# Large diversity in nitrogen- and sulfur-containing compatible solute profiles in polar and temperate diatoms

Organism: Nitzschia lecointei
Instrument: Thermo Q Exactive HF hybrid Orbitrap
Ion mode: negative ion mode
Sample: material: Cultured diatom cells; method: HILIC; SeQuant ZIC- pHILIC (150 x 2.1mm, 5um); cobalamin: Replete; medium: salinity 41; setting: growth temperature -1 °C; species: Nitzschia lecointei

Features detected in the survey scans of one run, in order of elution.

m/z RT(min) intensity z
198.919 13.63 6.9e5 -
96.986 13.63 5.2e5 -
314.876 13.65 6.3e5 -
97.030 13.65 6.1e5 -
97.049 13.65 4.3e5 -
194.977 13.65 2.7e5 -
61.027 13.66 4.0e5 -
132.029 13.68 4.7e5 -
75.008 13.69 3.6e5 -
412.832 13.71 3.7e5 -
218.894 13.71 2.9e5 -
97.010 13.72 5.6e5 -
227.421 13.72 4.3e5 -
236.884 13.72 2.7e5 -
152.917 13.75 5.4e5 -
337.906 13.75 2.1e5 -
232.874 13.77 5.2e5 -
96.713 13.79 4.2e5 -
61.002 13.82 7.5e5 -
287.148 13.82 3.7e5 -
196.885 13.83 3.1e5 -
214.081 13.85 3.0e5 -
60.869 13.87 6.3e5 -
61.115 13.87 6.0e5 -
254.894 13.87 2.2e5 -
95.024 13.88 4.4e5 -
220.939 13.88 2.4e5 -
103.998 13.88 1.9e5 -
72.008 13.88 1.4e5 -
136.051 13.90 7.1e5 -
68.013 13.90 6.7e5 -
107.024 13.90 5.0e5 -
97.040 13.90 2.8e5 -
111.055 13.90 2.8e5 -
259.840 13.90 1.5e5 -
301.163 13.91 2.9e5 -
434.814 13.91 2.6e5 -
61.011 13.91 2.3e5 -
190.073 13.91 2.2e5 -
118.998 13.91 1.3e5 -
128.967 13.93 2.2e5 -
66.009 13.95 6.7e5 -
123.055 13.95 6.4e5 -
124.051 13.95 4.9e5 -
108.019 13.95 3.9e5 -
65.997 13.95 3.7e5 -
121.040 13.95 3.6e5 -
149.046 13.95 3.1e5 -
147.067 13.95 3.0e5 -
146.071 13.95 2.9e5 -
99.019 13.95 2.9e5 -
116.024 13.95 2.7e5 -
89.013 13.95 2.7e5 -
96.008 13.95 2.4e5 -
177.078 13.95 2.3e5 -
198.078 13.95 2.3e5 -
161.046 13.95 2.3e5 -
94.029 13.95 1.9e5 -
113.035 13.95 1.9e5 -
114.935 13.95 1.8e5 -
173.046 13.95 1.6e5 -
149.008 13.95 1.6e5 -
133.059 13.95 1.2e5 -
184.062 13.95 1.1e5 -
61.027 13.98 3.2e5 -
112.998 13.98 9.5e4 -
165.040 13.99 5.8e5 -
209.030 13.99 4.5e5 -
60.957 13.99 2.7e5 -
172.062 13.99 2.3e5 -
259.023 14.01 4.0e5 -
126.988 14.01 2.1e5 -
231.000 14.01 1.4e5 -
100.039 14.01 1.2e5 -
238.879 14.01 1.2e5 -
111.008 14.02 6.8e5 -
60.973 14.02 1.9e5 -
61.009 14.02 1.7e5 -
133.013 14.02 1.6e5 -
227.425 14.04 2.2e5 -
195.992 14.04 1.6e5 -
139.050 14.04 1.0e5 -
85.028 14.06 1.8e5 -
212.989 14.10 4.3e5 -
157.123 14.10 2.6e5 -
171.067 14.12 5.6e5 -
94.029 14.12 1.4e5 -
228.089 14.12 1.2e5 -
312.856 14.12 9.6e4 -
140.046 14.12 9.4e4 -
130.040 14.13 6.9e5 -
82.029 14.13 6.5e5 -
134.035 14.13 6.3e5 -
122.035 14.13 6.0e5 -
90.009 14.13 5.5e5 -
82.040 14.13 4.9e5 -
611.145 14.13 4.7e5 1
175.062 14.13 4.2e5 -
86.024 14.13 4.2e5 -
110.035 14.13 4.1e5 -
